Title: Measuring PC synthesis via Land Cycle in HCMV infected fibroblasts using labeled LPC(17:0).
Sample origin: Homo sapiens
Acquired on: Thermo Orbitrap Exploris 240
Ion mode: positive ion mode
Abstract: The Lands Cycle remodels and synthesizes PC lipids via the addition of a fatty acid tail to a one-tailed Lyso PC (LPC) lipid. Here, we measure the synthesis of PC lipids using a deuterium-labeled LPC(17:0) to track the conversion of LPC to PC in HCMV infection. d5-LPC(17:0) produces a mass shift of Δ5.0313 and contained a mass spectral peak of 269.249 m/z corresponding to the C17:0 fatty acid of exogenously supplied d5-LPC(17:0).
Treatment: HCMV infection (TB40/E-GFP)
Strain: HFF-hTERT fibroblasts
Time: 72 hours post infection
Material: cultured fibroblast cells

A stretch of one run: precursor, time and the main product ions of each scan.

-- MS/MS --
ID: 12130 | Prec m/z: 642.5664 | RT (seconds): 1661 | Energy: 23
{475.248, 66%}
{465.561, 66%}
{426.316, 71%}
{421.429, 57%}
{382.781, 60%}
{347.431, 64%}
{257.200, 58%}
{191.108, 100%}
{135.080, 76%}

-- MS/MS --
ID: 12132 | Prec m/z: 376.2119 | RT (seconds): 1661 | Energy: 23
{376.216, 100%}
{293.265, 100%}
{95.057, 73%}
{88.978, 98%}

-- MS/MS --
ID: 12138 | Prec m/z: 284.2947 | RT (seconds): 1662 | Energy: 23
{284.294, 100%}

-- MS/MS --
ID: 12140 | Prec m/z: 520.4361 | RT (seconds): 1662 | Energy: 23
{349.967, 84%}
{337.070, 95%}
{316.025, 87%}
{227.153, 87%}
{215.009, 89%}
{182.817, 100%}
{181.977, 83%}
{145.012, 82%}
{100.936, 81%}

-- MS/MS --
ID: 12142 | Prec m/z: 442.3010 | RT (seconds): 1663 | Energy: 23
{442.300, 100%}
{209.768, 4%}
{153.911, 3%}
{55.924, 4%}

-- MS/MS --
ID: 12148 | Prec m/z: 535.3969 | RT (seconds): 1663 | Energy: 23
{535.396, 100%}
{526.383, 3%}
{459.894, 3%}
{275.787, 4%}
{225.036, 3%}
{209.117, 4%}

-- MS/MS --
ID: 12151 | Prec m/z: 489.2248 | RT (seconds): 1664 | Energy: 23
{489.226, 100%}
{433.251, 6%}
{377.188, 4%}
{202.089, 3%}

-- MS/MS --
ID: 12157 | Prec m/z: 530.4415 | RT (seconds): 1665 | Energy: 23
{519.835, 91%}
{342.761, 99%}
{228.970, 100%}
{226.090, 91%}
{170.841, 80%}
{164.943, 94%}
{151.077, 94%}
{148.906, 89%}
{143.048, 91%}

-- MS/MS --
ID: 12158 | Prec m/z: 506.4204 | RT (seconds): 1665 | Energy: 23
{463.931, 88%}
{276.266, 80%}
{269.700, 79%}
{153.085, 100%}
{77.911, 76%}

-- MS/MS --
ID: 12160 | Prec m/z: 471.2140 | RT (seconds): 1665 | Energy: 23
{471.214, 100%}
{405.321, 8%}
{308.088, 4%}
{237.134, 6%}
{162.064, 5%}
{71.947, 4%}

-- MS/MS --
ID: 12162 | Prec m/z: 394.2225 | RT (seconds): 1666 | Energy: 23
{369.374, 81%}
{305.908, 81%}
{301.139, 84%}
{88.978, 100%}
{85.975, 74%}
{62.951, 64%}

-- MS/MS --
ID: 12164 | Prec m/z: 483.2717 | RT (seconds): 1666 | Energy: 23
{228.961, 100%}
{164.843, 91%}
{149.825, 83%}
{88.978, 95%}

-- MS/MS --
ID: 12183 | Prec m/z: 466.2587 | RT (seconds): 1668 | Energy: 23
{351.241, 66%}
{346.271, 65%}
{250.778, 54%}
{236.827, 54%}
{228.964, 100%}
{198.895, 60%}
{175.992, 68%}
{155.133, 54%}
{91.025, 58%}
{61.960, 56%}

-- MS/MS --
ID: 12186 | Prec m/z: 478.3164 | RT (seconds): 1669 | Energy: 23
{443.439, 100%}
{431.338, 92%}
{59.895, 90%}
{57.924, 82%}

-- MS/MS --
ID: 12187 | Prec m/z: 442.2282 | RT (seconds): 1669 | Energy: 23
{442.227, 100%}
{202.089, 10%}
{178.886, 6%}
{104.000, 5%}
{89.996, 5%}
{86.061, 5%}
{75.094, 5%}
{72.886, 6%}

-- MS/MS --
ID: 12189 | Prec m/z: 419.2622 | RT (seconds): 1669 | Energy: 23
{363.173, 72%}
{341.374, 71%}
{293.799, 66%}
{202.089, 100%}
{166.134, 54%}
{159.989, 65%}
{104.088, 90%}

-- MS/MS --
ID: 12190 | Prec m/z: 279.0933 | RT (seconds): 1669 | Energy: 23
{279.093, 100%}
{228.967, 7%}
{149.023, 15%}
{146.945, 6%}

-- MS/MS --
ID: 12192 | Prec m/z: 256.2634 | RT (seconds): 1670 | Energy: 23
{256.263, 100%}

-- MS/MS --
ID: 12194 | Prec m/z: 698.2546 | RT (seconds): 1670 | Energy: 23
{484.192, 57%}
{369.123, 100%}
{359.200, 50%}
{303.123, 58%}
{269.147, 59%}
{221.085, 98%}
{129.075, 50%}
{128.908, 52%}
{88.978, 59%}
{78.956, 63%}

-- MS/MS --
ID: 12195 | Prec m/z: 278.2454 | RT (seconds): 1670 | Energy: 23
{278.245, 100%}
{256.783, 22%}
{248.841, 20%}
{228.969, 32%}
{190.125, 20%}
{99.967, 16%}
{53.064, 18%}
{51.963, 20%}

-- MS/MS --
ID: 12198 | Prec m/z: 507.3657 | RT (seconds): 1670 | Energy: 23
{507.365, 100%}
{407.697, 1%}
{385.286, 1%}
{104.987, 1%}
{71.929, 1%}

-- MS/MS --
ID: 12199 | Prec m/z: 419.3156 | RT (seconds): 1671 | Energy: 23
{363.173, 100%}
{309.170, 58%}
{197.007, 57%}
{191.005, 56%}
{187.833, 51%}
{84.104, 59%}
{81.970, 53%}

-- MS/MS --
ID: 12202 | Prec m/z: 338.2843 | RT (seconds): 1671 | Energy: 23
{338.285, 100%}
{324.019, 8%}
{321.315, 47%}
{303.303, 20%}
{203.031, 8%}
{191.180, 9%}
{144.879, 9%}
{81.070, 13%}

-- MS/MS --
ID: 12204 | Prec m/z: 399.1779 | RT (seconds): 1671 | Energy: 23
{399.178, 100%}
{381.355, 1%}
{201.011, 1%}
{134.118, 1%}
{88.978, 1%}

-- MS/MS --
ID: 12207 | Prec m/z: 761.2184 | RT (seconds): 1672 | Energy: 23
{629.999, 20%}
{505.111, 20%}
{360.029, 22%}
{301.058, 29%}
{300.063, 30%}
{299.063, 23%}
{281.052, 23%}
{221.084, 22%}
{184.073, 100%}
{80.948, 31%}

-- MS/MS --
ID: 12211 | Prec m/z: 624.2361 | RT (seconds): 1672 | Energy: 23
{622.009, 91%}
{488.819, 97%}
{433.470, 100%}
{356.710, 90%}

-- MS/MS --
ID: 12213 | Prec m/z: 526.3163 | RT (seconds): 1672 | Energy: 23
{454.540, 71%}
{449.298, 63%}
{243.957, 63%}
{228.963, 100%}
{166.123, 66%}
{88.978, 69%}

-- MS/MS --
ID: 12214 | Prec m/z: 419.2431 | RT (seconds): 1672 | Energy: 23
{294.676, 86%}
{166.969, 100%}
{77.985, 78%}
{73.046, 74%}
{55.011, 83%}

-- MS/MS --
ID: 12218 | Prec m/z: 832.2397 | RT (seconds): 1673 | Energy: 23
{429.090, 10%}
{415.036, 22%}
{355.070, 100%}
{299.061, 40%}
{285.012, 10%}
{281.051, 12%}
{239.095, 16%}
{221.085, 16%}
{202.089, 15%}
{149.045, 9%}

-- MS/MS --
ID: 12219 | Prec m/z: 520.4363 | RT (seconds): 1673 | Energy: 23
{472.932, 50%}
{202.089, 100%}
{128.829, 54%}
{128.011, 52%}

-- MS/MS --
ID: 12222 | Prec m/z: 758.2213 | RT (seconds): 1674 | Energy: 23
{503.107, 51%}
{429.088, 60%}
{415.036, 37%}
{359.028, 37%}
{355.070, 39%}
{299.061, 100%}
{281.050, 28%}
{239.095, 16%}
{221.085, 19%}
{202.078, 18%}

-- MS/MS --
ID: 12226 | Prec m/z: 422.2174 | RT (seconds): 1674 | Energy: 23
{363.789, 25%}
{331.702, 19%}
{325.939, 18%}
{216.220, 16%}
{202.078, 100%}
{174.107, 17%}
{162.886, 15%}
{123.931, 17%}
{78.921, 19%}

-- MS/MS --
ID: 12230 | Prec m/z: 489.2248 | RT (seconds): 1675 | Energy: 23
{489.225, 100%}
{433.249, 5%}
{361.110, 3%}
{228.967, 5%}
{202.077, 17%}
{114.092, 3%}
{96.901, 3%}
{78.086, 3%}
{55.924, 3%}

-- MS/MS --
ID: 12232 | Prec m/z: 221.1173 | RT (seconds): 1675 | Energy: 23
{221.117, 100%}
{203.081, 6%}
{202.078, 23%}
{179.144, 6%}
{94.121, 5%}
{90.977, 20%}
{85.934, 5%}

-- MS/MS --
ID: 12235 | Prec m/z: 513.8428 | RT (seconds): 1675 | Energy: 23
{391.100, 16%}
{356.730, 17%}
{223.999, 14%}
{202.078, 100%}

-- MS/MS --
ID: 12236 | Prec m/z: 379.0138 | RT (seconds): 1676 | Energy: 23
{309.688, 14%}
{290.877, 15%}
{228.971, 24%}
{205.162, 15%}
{202.078, 100%}
{143.895, 16%}

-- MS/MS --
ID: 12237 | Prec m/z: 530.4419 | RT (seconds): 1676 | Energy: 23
{501.573, 17%}
{451.788, 19%}
{374.418, 16%}
{285.250, 19%}
{262.220, 17%}
{202.077, 100%}
{152.866, 17%}
{113.078, 20%}
{96.045, 17%}
{80.112, 18%}

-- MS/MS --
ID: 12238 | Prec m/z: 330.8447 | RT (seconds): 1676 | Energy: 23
{247.140, 23%}
{202.078, 100%}
{133.975, 22%}
{74.087, 22%}

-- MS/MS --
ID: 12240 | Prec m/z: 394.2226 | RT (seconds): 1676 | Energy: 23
{228.961, 90%}
{182.796, 68%}
{105.122, 67%}
{88.978, 100%}

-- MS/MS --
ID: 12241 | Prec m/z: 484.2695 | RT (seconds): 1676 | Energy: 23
{484.275, 100%}
{256.003, 29%}
{239.061, 34%}
{228.967, 45%}
{101.005, 30%}
{93.105, 27%}
{84.932, 29%}
{84.051, 29%}
{58.930, 35%}

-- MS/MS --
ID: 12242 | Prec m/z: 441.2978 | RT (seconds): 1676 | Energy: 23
{441.296, 100%}
{235.185, 10%}
{224.083, 9%}

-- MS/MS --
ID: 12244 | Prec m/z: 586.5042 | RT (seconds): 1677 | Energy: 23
{579.286, 87%}
{473.333, 86%}
{309.039, 80%}
{285.245, 72%}
{283.716, 77%}
{188.076, 78%}
{180.889, 75%}
{177.880, 76%}
{157.124, 74%}
{133.086, 100%}

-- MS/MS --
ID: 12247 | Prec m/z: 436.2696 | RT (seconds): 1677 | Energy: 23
{334.860, 99%}
{243.988, 88%}
{228.960, 94%}
{115.954, 100%}
{111.873, 91%}
{108.866, 86%}
{102.053, 86%}
{99.135, 81%}
{98.864, 87%}
{88.978, 81%}

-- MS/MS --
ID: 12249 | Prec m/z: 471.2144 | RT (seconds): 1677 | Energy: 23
{471.215, 100%}
{464.232, 12%}
{391.692, 11%}
{363.199, 10%}
{100.117, 9%}

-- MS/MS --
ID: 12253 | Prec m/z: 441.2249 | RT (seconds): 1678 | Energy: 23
{441.225, 100%}
{263.133, 2%}
{228.959, 3%}
{134.846, 2%}

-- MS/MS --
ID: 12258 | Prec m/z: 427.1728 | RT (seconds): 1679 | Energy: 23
{427.173, 100%}
{200.022, 9%}
{176.188, 9%}
{168.988, 9%}
{160.803, 10%}
{116.978, 10%}

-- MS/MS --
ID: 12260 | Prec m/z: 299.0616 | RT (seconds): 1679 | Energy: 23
{299.061, 47%}
{228.960, 38%}
{225.128, 100%}
{202.089, 78%}
{196.195, 38%}
{129.929, 38%}
{125.904, 39%}
{111.860, 34%}
{61.035, 33%}

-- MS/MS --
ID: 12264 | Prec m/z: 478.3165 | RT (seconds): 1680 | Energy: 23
{228.966, 100%}
{173.146, 71%}
{166.113, 77%}
{135.150, 75%}
{93.873, 62%}
{53.051, 58%}

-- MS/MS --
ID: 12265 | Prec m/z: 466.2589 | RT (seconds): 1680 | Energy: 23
{278.830, 79%}
{144.097, 76%}
{88.004, 100%}
{85.007, 85%}
{65.053, 81%}

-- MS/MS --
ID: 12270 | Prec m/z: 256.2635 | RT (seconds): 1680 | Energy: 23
{256.263, 100%}

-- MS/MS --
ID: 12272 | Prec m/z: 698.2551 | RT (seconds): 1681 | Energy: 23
{383.078, 48%}
{374.838, 66%}
{305.061, 47%}
{253.111, 47%}
{211.113, 51%}
{202.089, 100%}
{201.178, 48%}
{200.771, 50%}
{196.223, 45%}

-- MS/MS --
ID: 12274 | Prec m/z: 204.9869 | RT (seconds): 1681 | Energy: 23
{204.987, 100%}
{202.215, 12%}
{168.055, 11%}
{66.075, 11%}

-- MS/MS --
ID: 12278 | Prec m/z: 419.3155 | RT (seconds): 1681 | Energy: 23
{404.454, 51%}
{348.256, 56%}
{242.150, 49%}
{202.089, 100%}
{178.834, 55%}
{116.009, 44%}
{82.093, 48%}
{75.911, 45%}
{54.081, 54%}

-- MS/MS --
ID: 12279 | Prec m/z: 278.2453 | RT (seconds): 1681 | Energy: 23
{278.246, 69%}
{275.742, 50%}
{228.972, 70%}
{209.794, 49%}
{202.089, 100%}
{91.963, 61%}
{74.087, 46%}
{73.889, 55%}

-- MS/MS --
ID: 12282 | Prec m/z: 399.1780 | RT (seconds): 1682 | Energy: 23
{399.178, 100%}
{228.966, 2%}
{155.914, 1%}
{74.939, 1%}

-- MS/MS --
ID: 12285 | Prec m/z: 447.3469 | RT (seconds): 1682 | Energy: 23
{429.146, 100%}
{131.028, 42%}
{88.978, 45%}
{83.930, 42%}
{82.007, 46%}
{78.109, 47%}
{69.904, 41%}
{69.019, 46%}
{66.938, 43%}

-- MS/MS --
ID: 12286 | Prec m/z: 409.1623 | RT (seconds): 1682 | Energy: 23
{409.162, 100%}
{355.759, 20%}
{228.969, 20%}
{116.806, 19%}
{111.637, 17%}
{93.535, 20%}
{76.178, 18%}
{75.738, 20%}
{69.181, 17%}
{56.521, 18%}

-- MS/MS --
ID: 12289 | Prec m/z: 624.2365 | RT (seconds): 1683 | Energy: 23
{585.470, 81%}
{376.674, 100%}
{345.093, 77%}
{101.099, 76%}

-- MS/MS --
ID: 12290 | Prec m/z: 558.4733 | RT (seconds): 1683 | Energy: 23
{258.720, 57%}
{228.965, 95%}
{211.967, 48%}
{202.089, 100%}
{91.911, 52%}
{63.986, 50%}

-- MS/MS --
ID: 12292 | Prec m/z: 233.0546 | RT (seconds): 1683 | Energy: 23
{233.055, 100%}
{149.032, 10%}
{107.854, 11%}
{88.978, 15%}
{53.026, 11%}

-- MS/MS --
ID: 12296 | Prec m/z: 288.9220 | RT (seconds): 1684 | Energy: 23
{202.089, 100%}
{192.049, 54%}
{152.042, 56%}
{115.846, 49%}
{100.110, 60%}
{90.977, 75%}

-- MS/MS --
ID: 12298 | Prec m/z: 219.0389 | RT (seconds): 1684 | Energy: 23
{219.039, 100%}
{202.089, 21%}
{138.925, 11%}

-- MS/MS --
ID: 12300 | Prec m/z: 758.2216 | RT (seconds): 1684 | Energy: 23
{503.108, 70%}
{429.089, 79%}
{415.038, 54%}
{359.029, 38%}
{355.070, 52%}
{299.062, 100%}
{281.051, 49%}
{239.095, 25%}
{221.085, 17%}
{149.045, 16%}

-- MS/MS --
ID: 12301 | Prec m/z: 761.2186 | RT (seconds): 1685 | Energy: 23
{505.107, 70%}
{504.109, 63%}
{432.087, 80%}
{430.090, 50%}
{360.032, 54%}
{301.060, 55%}
{299.062, 100%}
{239.094, 67%}
{202.089, 73%}
{99.923, 62%}

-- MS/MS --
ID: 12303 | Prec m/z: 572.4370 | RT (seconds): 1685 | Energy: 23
{381.700, 72%}
{228.973, 85%}
{228.960, 100%}
{187.152, 84%}
{165.146, 68%}
{152.839, 69%}
{67.960, 80%}

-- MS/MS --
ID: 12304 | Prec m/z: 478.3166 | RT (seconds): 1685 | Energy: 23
{271.283, 56%}
{264.928, 56%}
{240.838, 70%}
{204.991, 56%}
{202.089, 100%}
{186.030, 66%}
{183.178, 56%}
{143.040, 56%}
{139.996, 53%}
{132.844, 64%}

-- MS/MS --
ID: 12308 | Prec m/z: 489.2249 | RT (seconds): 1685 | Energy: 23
{489.225, 100%}
{418.998, 6%}
{256.868, 5%}
{202.089, 7%}
{111.081, 4%}
{93.911, 4%}

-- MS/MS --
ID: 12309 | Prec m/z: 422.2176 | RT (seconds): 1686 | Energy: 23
{178.961, 97%}
{127.095, 100%}
{111.085, 82%}
{61.072, 99%}

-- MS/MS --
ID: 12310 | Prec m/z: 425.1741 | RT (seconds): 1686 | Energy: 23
{425.176, 100%}
{374.232, 14%}
{370.055, 15%}
{159.968, 14%}
{124.044, 15%}
{83.026, 15%}
{76.012, 17%}

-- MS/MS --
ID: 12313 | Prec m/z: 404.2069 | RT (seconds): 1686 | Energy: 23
{304.321, 48%}
{270.222, 43%}
{247.120, 45%}
{228.962, 100%}
{214.923, 45%}
{200.840, 43%}
{186.124, 51%}
{66.950, 47%}
{51.066, 44%}

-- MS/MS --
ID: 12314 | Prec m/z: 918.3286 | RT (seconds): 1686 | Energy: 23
{891.075, 70%}
{863.788, 67%}
{821.861, 56%}
{470.134, 56%}
{453.229, 63%}
{351.873, 60%}
{228.964, 85%}
{202.089, 100%}
{140.138, 53%}
{107.967, 71%}

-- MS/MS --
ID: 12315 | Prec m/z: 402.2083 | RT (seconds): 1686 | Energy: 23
{276.975, 42%}
{202.089, 100%}
{202.059, 61%}
{67.990, 51%}

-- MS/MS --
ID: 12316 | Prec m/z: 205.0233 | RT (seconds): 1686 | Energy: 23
{205.023, 100%}
{202.941, 11%}
{202.089, 21%}
{193.952, 14%}
{100.111, 13%}
{88.978, 27%}
{75.083, 12%}

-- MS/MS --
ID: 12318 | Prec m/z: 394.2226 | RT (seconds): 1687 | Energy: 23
{275.309, 46%}
{228.960, 63%}
{202.089, 83%}
{202.066, 100%}
{76.011, 48%}

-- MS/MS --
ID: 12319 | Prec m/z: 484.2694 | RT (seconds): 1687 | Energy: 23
{484.275, 100%}
{328.742, 43%}
{202.089, 71%}
{187.823, 38%}
{180.897, 44%}
{167.912, 39%}
{161.190, 42%}
{130.083, 40%}
{96.079, 64%}

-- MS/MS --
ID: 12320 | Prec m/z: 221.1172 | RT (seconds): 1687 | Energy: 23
{221.117, 100%}
{120.918, 8%}
{90.977, 22%}
{76.896, 8%}
{57.940, 8%}

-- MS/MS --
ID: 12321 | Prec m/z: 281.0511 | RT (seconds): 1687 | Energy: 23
{281.051, 100%}
{241.860, 57%}
{202.089, 94%}
{194.940, 58%}
{180.231, 52%}
{63.935, 54%}

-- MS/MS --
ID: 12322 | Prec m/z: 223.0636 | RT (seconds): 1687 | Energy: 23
{223.064, 100%}
{212.011, 26%}
{205.805, 22%}
{105.905, 24%}
{65.056, 21%}
{62.032, 27%}

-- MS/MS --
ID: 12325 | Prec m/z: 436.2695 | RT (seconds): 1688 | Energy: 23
{362.313, 53%}
{311.755, 50%}
{234.133, 48%}
{207.087, 52%}
{202.066, 100%}
{132.128, 50%}
{94.856, 46%}
{83.090, 56%}

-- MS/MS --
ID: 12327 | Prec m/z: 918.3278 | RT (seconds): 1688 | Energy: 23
{794.350, 73%}
{511.205, 80%}
{501.593, 100%}

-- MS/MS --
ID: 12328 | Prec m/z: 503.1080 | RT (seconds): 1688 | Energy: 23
{415.036, 60%}
{397.033, 25%}
{299.062, 100%}
{281.050, 35%}
{257.299, 24%}
{228.968, 26%}
{212.201, 26%}
{202.089, 46%}
{202.066, 47%}

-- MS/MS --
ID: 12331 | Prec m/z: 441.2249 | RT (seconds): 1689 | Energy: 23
{441.225, 100%}
{407.934, 3%}
{364.993, 3%}
{326.280, 4%}
{317.675, 3%}
{262.215, 3%}
{136.150, 3%}
{133.967, 3%}
{94.904, 4%}
{72.935, 3%}

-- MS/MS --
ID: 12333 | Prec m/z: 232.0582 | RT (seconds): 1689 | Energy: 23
{232.058, 100%}
{121.110, 10%}
{99.928, 12%}
{88.978, 13%}
{68.971, 10%}

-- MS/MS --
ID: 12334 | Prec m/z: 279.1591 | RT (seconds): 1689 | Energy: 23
{228.963, 28%}
{202.078, 100%}
{195.845, 25%}
{71.073, 23%}

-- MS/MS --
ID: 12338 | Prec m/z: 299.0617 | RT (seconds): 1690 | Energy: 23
{299.062, 23%}
{228.969, 34%}
{225.128, 26%}
{202.077, 100%}
{194.825, 17%}
{177.207, 15%}
{135.085, 17%}
{67.091, 16%}
{64.920, 17%}
{62.886, 18%}

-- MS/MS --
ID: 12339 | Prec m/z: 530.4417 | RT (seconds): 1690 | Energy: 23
{501.203, 15%}
{245.979, 13%}
{228.963, 17%}
{203.082, 15%}
{202.078, 100%}
{66.951, 12%}
{60.082, 12%}

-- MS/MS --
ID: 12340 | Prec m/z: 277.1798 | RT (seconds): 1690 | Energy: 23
{277.180, 100%}
{254.507, 12%}
{202.078, 71%}
{191.744, 11%}
{135.826, 12%}
{131.618, 11%}
{112.709, 11%}
{70.688, 13%}
{54.816, 11%}
{52.436, 10%}

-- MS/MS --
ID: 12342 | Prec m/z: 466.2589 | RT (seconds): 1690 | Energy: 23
{436.874, 59%}
{334.343, 59%}
{315.997, 65%}
{249.230, 56%}
{228.972, 100%}
{228.961, 83%}
{216.001, 56%}
{154.926, 65%}

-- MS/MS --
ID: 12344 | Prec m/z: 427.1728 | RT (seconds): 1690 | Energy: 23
{427.171, 100%}
{202.078, 67%}
{111.071, 12%}
{55.033, 12%}

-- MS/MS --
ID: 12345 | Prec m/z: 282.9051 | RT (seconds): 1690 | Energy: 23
{228.971, 32%}
{228.959, 22%}
{221.799, 19%}
{202.077, 100%}
{131.093, 19%}
{129.087, 21%}
{98.984, 24%}
{88.872, 21%}
{77.977, 19%}
{54.030, 20%}

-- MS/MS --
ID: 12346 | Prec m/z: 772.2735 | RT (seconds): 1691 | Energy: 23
{538.937, 17%}
{459.014, 17%}
{267.159, 17%}
{203.082, 20%}
{202.078, 100%}
{174.987, 16%}
{113.108, 17%}
{94.021, 17%}
{80.948, 18%}

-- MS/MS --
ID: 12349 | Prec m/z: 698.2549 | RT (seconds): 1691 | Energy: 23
{692.745, 18%}
{555.337, 16%}
{539.997, 15%}
{538.867, 15%}
{316.777, 17%}
{228.968, 23%}
{202.077, 100%}
{88.978, 17%}
{80.948, 15%}
{75.101, 15%}

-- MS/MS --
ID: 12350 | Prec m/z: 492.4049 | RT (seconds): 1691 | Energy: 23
{386.084, 21%}
{376.406, 20%}
{321.029, 23%}
{218.774, 20%}
{202.078, 100%}
{103.937, 23%}
{79.044, 20%}
{61.933, 19%}

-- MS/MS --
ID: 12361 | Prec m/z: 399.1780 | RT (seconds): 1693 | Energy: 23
{399.178, 100%}
{180.988, 2%}
{135.847, 1%}
{134.860, 1%}

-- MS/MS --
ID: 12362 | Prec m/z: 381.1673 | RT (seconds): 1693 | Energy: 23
{381.167, 100%}
{370.226, 5%}
{312.905, 5%}
{245.852, 5%}
{98.010, 5%}

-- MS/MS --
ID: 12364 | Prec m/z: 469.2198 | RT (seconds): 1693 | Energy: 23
{469.220, 100%}
{455.289, 23%}
{308.760, 20%}
{141.041, 19%}

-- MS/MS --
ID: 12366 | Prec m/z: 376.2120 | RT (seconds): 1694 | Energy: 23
{228.971, 100%}
{223.013, 61%}
{111.090, 58%}
{102.869, 72%}
{88.978, 76%}
{87.121, 53%}
{52.930, 63%}

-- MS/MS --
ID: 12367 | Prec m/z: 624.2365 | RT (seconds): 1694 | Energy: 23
{275.931, 60%}
{262.057, 47%}
{228.971, 100%}
{228.958, 69%}
{203.212, 47%}
{197.944, 49%}
{90.103, 49%}

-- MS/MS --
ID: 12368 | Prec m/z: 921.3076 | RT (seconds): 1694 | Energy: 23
{786.052, 60%}
{320.814, 58%}
{275.191, 54%}
{202.089, 100%}

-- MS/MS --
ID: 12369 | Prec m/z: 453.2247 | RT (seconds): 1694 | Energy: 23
{453.225, 100%}
{389.073, 29%}
{384.844, 21%}
{228.967, 27%}
{217.958, 25%}
{216.165, 26%}
{207.847, 25%}

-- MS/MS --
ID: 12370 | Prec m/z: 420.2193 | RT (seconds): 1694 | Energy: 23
{185.873, 80%}
{166.895, 81%}
{155.651, 100%}
{134.961, 80%}
{99.360, 81%}
{73.448, 86%}
{56.726, 79%}
{55.283, 83%}
{51.830, 83%}
{50.830, 98%}

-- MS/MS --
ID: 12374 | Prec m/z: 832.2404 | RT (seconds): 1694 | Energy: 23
{503.109, 10%}
{415.036, 21%}
{359.029, 10%}
{355.070, 100%}
{299.062, 28%}
{281.051, 17%}
{239.094, 11%}
{221.085, 10%}
{202.089, 12%}
{107.967, 10%}

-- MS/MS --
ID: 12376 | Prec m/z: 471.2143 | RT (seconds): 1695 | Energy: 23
{471.215, 100%}
{433.410, 23%}
{344.705, 22%}
{285.722, 26%}

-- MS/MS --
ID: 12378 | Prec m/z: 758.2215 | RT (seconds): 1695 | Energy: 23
{503.107, 52%}
{429.088, 64%}
{415.037, 44%}
{359.028, 35%}
{355.070, 36%}
{341.018, 14%}
{299.062, 100%}
{281.051, 33%}
{239.095, 21%}
{221.085, 18%}

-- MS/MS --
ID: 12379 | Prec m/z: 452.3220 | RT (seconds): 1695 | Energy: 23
{218.068, 83%}
{148.887, 100%}
{131.159, 98%}
{88.978, 87%}
{53.062, 93%}

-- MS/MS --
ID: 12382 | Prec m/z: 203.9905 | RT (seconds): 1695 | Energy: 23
{203.991, 100%}
{195.841, 14%}
{79.913, 15%}

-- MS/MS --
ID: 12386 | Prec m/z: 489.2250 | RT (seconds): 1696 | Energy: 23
{489.226, 100%}
{361.111, 7%}
{256.871, 7%}
{228.962, 7%}
{221.158, 6%}
{127.097, 7%}
{100.890, 7%}

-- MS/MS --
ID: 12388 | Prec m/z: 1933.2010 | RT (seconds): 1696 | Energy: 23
{811.090, 100%}
{778.593, 87%}
{613.338, 87%}
{311.039, 86%}

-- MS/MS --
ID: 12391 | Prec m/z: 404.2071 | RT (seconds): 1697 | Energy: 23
{344.943, 58%}
{228.964, 57%}
{202.089, 100%}

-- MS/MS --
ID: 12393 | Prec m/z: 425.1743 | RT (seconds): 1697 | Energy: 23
{425.176, 63%}
{422.973, 19%}
{415.349, 18%}
{331.258, 18%}
{228.963, 100%}
{220.056, 20%}
{133.921, 16%}
{110.017, 17%}
{101.050, 19%}

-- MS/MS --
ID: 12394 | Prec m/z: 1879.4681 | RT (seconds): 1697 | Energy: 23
{501.607, 99%}
{425.286, 94%}
{266.891, 100%}
{259.397, 94%}
{228.580, 98%}
{226.060, 93%}
{197.807, 99%}
{191.062, 95%}
{184.674, 98%}

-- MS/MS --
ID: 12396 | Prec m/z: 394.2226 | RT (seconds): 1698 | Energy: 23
{340.247, 55%}
{228.967, 100%}
{212.223, 50%}
{182.039, 51%}
{174.153, 49%}
{111.954, 44%}
{64.965, 60%}

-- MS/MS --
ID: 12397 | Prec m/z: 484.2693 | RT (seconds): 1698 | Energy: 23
{484.274, 100%}
{405.175, 41%}
{126.071, 37%}
{78.869, 42%}
{66.030, 37%}

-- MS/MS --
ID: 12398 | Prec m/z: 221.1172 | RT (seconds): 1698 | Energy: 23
{221.117, 100%}
{202.089, 15%}
{147.109, 8%}
{90.977, 21%}
{66.054, 7%}
{59.068, 8%}
{58.076, 8%}
{56.067, 7%}

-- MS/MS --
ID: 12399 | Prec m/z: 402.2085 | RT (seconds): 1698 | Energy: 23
{255.967, 60%}
{255.303, 68%}
{217.898, 65%}
{202.089, 100%}
{148.051, 58%}
{128.164, 60%}
{117.855, 65%}
{62.889, 58%}

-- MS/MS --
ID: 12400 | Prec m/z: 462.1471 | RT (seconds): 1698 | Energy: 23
{342.104, 87%}
{179.141, 69%}
{170.108, 70%}
{88.978, 100%}
{62.019, 78%}

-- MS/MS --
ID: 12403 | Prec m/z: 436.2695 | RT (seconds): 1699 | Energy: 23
{421.734, 67%}
{392.816, 67%}
{389.773, 67%}
{296.940, 68%}
{259.759, 66%}
{228.969, 100%}
{53.934, 66%}
{53.082, 75%}

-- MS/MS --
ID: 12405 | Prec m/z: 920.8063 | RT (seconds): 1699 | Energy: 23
{841.902, 100%}
{771.659, 86%}
{695.121, 84%}
{624.400, 95%}
{187.193, 86%}
{158.115, 91%}
